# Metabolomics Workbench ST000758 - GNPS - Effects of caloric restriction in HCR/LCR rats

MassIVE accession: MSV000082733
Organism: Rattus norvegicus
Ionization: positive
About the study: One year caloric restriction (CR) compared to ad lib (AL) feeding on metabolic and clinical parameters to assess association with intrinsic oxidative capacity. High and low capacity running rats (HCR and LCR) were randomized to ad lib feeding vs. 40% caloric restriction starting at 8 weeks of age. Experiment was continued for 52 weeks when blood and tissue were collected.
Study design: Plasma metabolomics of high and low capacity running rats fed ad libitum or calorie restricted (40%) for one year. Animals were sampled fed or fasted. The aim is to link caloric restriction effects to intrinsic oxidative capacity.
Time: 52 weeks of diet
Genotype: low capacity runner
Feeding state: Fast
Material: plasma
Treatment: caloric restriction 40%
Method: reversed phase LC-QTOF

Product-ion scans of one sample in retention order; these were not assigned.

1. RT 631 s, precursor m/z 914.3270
DOMINANT (> 60 %) | 914.326
MAJOR (25–60 %) | 609.866 610.873 611.878
MINOR (5–25 %) | 612.884 613.889
TRACE (≤ 5 %) | 608.858 895.865

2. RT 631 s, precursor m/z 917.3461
DOMINANT (> 60 %) | 612.884 613.891 917.343
MINOR (5–25 %) | 611.880 614.895

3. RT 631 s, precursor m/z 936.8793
DOMINANT (> 60 %) | 632.633
MAJOR (25–60 %) | 936.873
MINOR (5–25 %) | 264.269 614.622 918.862

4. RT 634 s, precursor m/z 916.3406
DOMINANT (> 60 %) | 916.337
MAJOR (25–60 %) | 611.878 612.884
MINOR (5–25 %) | 613.893
TRACE (≤ 5 %) | 602.526 610.873 614.894 616.536 617.546 618.550 898.792

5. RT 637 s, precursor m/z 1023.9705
DOMINANT (> 60 %) | 1023.975
MINOR (5–25 %) | 88.113 369.354 370.352 632.644 872.705 881.757 904.755
TRACE (≤ 5 %) | 350.333 351.347 632.624 872.742 1005.950 1006.704

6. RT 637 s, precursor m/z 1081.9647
DOMINANT (> 60 %) | 1081.956
MINOR (5–25 %) | 184.074 391.284 392.287
TRACE (≤ 5 %) | 149.023 261.150 279.159 369.352 370.356 408.312 690.617 691.618 797.687

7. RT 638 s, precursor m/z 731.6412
DOMINANT (> 60 %) | 731.645
MINOR (5–25 %) | 59.063 384.365 385.374

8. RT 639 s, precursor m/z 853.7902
DOMINANT (> 60 %) | 853.791
MAJOR (25–60 %) | 579.521
MINOR (5–25 %) | 552.509 553.508 554.509 578.520 580.529
TRACE (≤ 5 %) | 550.487 551.502 577.517 695.574 836.769

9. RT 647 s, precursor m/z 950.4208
DOMINANT (> 60 %) | 950.412
MAJOR (25–60 %) | 645.950
MINOR (5–25 %) | 88.113 613.893 646.939
TRACE (≤ 5 %) | 577.531 591.540 593.534 613.923 644.941 879.749 933.765

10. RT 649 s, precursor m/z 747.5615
DOMINANT (> 60 %) | 747.560
MAJOR (25–60 %) | 369.350
MINOR (5–25 %) | 319.194 337.203 379.215
TRACE (≤ 5 %) | 161.132 175.149 184.078 229.198 729.777 730.782

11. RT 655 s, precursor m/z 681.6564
DOMINANT (> 60 %) | 383.367 384.370
MINOR (5–25 %) | 664.460
TRACE (≤ 5 %) | 552.326

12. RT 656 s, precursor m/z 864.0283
DOMINANT (> 60 %) | 564.541
MAJOR (25–60 %) | 563.543
MINOR (5–25 %) | 561.526 562.524 563.513 565.553 566.554 589.582 590.557 592.578 603.532 604.535 703.116 762.604

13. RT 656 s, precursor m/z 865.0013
DOMINANT (> 60 %) | 564.541 565.546
MAJOR (25–60 %) | 563.525 565.568 579.547 591.562 829.780 847.799
MINOR (5–25 %) | 566.557 567.565 590.557 604.518 605.562 847.676

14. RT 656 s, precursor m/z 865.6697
DOMINANT (> 60 %) | 579.532
MINOR (5–25 %) | 565.536 580.543 865.672

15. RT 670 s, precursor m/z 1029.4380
DOMINANT (> 60 %) | 1029.440
MAJOR (25–60 %) | 635.940 636.944
MINOR (5–25 %) | 634.936 761.012 1011.998
TRACE (≤ 5 %) | 88.114 761.049 993.994

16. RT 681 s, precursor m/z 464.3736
DOMINANT (> 60 %) | 74.099 464.378
MAJOR (25–60 %) | 447.345
MINOR (5–25 %) | 88.114 102.126 141.167 223.061 343.027 447.113
TRACE (≤ 5 %) | 149.027 165.038 418.366

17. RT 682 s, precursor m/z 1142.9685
DOMINANT (> 60 %) | 429.371
MINOR (5–25 %) | 445.367 1125.938 1142.969

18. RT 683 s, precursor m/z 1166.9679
DOMINANT (> 60 %) | 429.371
MAJOR (25–60 %) | 445.366 1166.963
MINOR (5–25 %) | 1131.913 1149.938
TRACE (≤ 5 %) | 369.353

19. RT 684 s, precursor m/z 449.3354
DOMINANT (> 60 %) | 59.063 449.340
MINOR (5–25 %) | 102.124

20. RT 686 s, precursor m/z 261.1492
DOMINANT (> 60 %) | 98.977
MAJOR (25–60 %) | 99.977 140.006 158.995 201.066
MINOR (5–25 %) | 99.983 141.004 141.042 159.030 159.055 200.019 226.183

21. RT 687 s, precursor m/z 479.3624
DOMINANT (> 60 %) | 88.113
MINOR (5–25 %) | 89.116

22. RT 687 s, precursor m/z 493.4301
DOMINANT (> 60 %) | 102.128
MAJOR (25–60 %) | 103.132

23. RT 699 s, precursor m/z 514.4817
DOMINANT (> 60 %) | 88.114 514.479
MINOR (5–25 %) | 271.963 333.142 334.141 394.148 437.265 497.310
TRACE (≤ 5 %) | 102.130

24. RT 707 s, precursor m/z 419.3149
DOMINANT (> 60 %) | 149.024 419.313
MINOR (5–25 %) | 57.074 71.088 85.103 127.148 257.008 275.166 293.175 298.957 338.971 358.952 402.341
TRACE (≤ 5 %) | 359.060

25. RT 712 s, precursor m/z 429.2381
DOMINANT (> 60 %) | 165.091 429.241
MINOR (5–25 %) | 149.099 163.111 173.136 175.115 177.092 191.106 205.122 205.135 219.137 331.263 373.300 383.332

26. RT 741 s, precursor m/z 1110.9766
DOMINANT (> 60 %) | 1093.946 1110.971
MAJOR (25–60 %) | 429.372 1075.938
MINOR (5–25 %) | 369.351 663.568

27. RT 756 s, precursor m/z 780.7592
DOMINANT (> 60 %) | 369.351
MAJOR (25–60 %) | 780.757
MINOR (5–25 %) | 745.620 763.634
TRACE (≤ 5 %) | 597.476 721.476

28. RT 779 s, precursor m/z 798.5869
DOMINANT (> 60 %) | 391.284
MAJOR (25–60 %) | 798.589
MINOR (5–25 %) | 149.023 167.033 279.159

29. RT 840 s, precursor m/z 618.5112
DOMINANT (> 60 %) | 618.515
MINOR (5–25 %) | 88.113 102.127 228.265
TRACE (≤ 5 %) | 413.256 413.278

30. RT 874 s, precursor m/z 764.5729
DOMINANT (> 60 %) | 764.571
MINOR (5–25 %) | 102.129 579.535
TRACE (≤ 5 %) | 184.074 617.188 747.533

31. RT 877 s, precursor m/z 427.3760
DOMINANT (> 60 %) | 185.117 427.378
MAJOR (25–60 %) | 262.981 344.983
MINOR (5–25 %) | 102.128 257.004 263.020 323.027 339.039 341.035 357.053 366.966 410.399 410.417

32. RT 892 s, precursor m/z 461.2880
DOMINANT (> 60 %) | 401.229 461.285
MAJOR (25–60 %) | 355.225
MINOR (5–25 %) | 88.114 327.229 357.194 364.313 373.245 400.989
TRACE (≤ 5 %) | 71.061 340.948 359.009 373.233

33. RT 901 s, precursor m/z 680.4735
DOMINANT (> 60 %) | 663.453
MAJOR (25–60 %) | 607.388
MINOR (5–25 %) | 439.204 495.263 551.329 680.475
TRACE (≤ 5 %) | 600.464

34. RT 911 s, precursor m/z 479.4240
DOMINANT (> 60 %) | 88.113
MINOR (5–25 %) | 89.116

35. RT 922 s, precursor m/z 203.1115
DOMINANT (> 60 %) | 82.999 101.009 143.055
MAJOR (25–60 %) | 143.020 161.065 203.111
MINOR (5–25 %) | 101.951 119.020 161.968 186.113
TRACE (≤ 5 %) | 111.006 129.075

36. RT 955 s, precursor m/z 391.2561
DOMINANT (> 60 %) | 149.024
MINOR (5–25 %) | 167.034 279.159

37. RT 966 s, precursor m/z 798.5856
DOMINANT (> 60 %) | 391.285
MINOR (5–25 %) | 149.023 167.033 279.159 798.591

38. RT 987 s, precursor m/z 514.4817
DOMINANT (> 60 %) | 88.113 514.480
MINOR (5–25 %) | 102.128 240.948 402.098

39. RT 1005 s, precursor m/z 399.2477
DOMINANT (> 60 %) | 338.969 399.250
MAJOR (25–60 %) | 256.966 381.316
MINOR (5–25 %) | 88.114 173.097 180.979 199.072 274.975 296.294 299.156 339.149 356.980
TRACE (≤ 5 %) | 234.902

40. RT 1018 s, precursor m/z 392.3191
DOMINANT (> 60 %) | 149.023
MAJOR (25–60 %) | 150.027
MINOR (5–25 %) | 167.034 168.037 280.162

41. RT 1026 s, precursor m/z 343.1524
DOMINANT (> 60 %) | 163.075 240.232
MINOR (5–25 %) | 80.950 88.114 105.035 162.984 181.013 196.924 238.974 264.953 282.969 326.002 326.201 326.306

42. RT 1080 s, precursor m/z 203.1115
DOMINANT (> 60 %) | 101.009
MAJOR (25–60 %) | 82.999 143.055
MINOR (5–25 %) | 119.019 143.020 161.029 161.066 203.113
TRACE (≤ 5 %) | 173.103

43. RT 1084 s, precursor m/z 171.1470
DOMINANT (> 60 %) | 171.150
MINOR (5–25 %) | 72.047 83.092 89.071 153.088
TRACE (≤ 5 %) | 55.062 135.086

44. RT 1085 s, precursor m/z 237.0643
DOMINANT (> 60 %) | 98.976 158.995
MAJOR (25–60 %) | 159.032
MINOR (5–25 %) | 88.113 116.967 116.985 136.925 177.008 177.042 195.035 219.020 219.050 219.092

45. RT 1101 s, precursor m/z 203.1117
DOMINANT (> 60 %) | 101.009
MAJOR (25–60 %) | 82.999 143.054 161.066 203.110
MINOR (5–25 %) | 83.033 83.998 119.019 143.020 161.028 162.026
TRACE (≤ 5 %) | 168.102 186.118

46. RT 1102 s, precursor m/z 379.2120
DOMINANT (> 60 %) | 214.954
MAJOR (25–60 %) | 256.964
MINOR (5–25 %) | 98.975 149.025 154.933 172.944 232.963 257.000 258.943 258.968 275.015 276.976 318.998 379.209
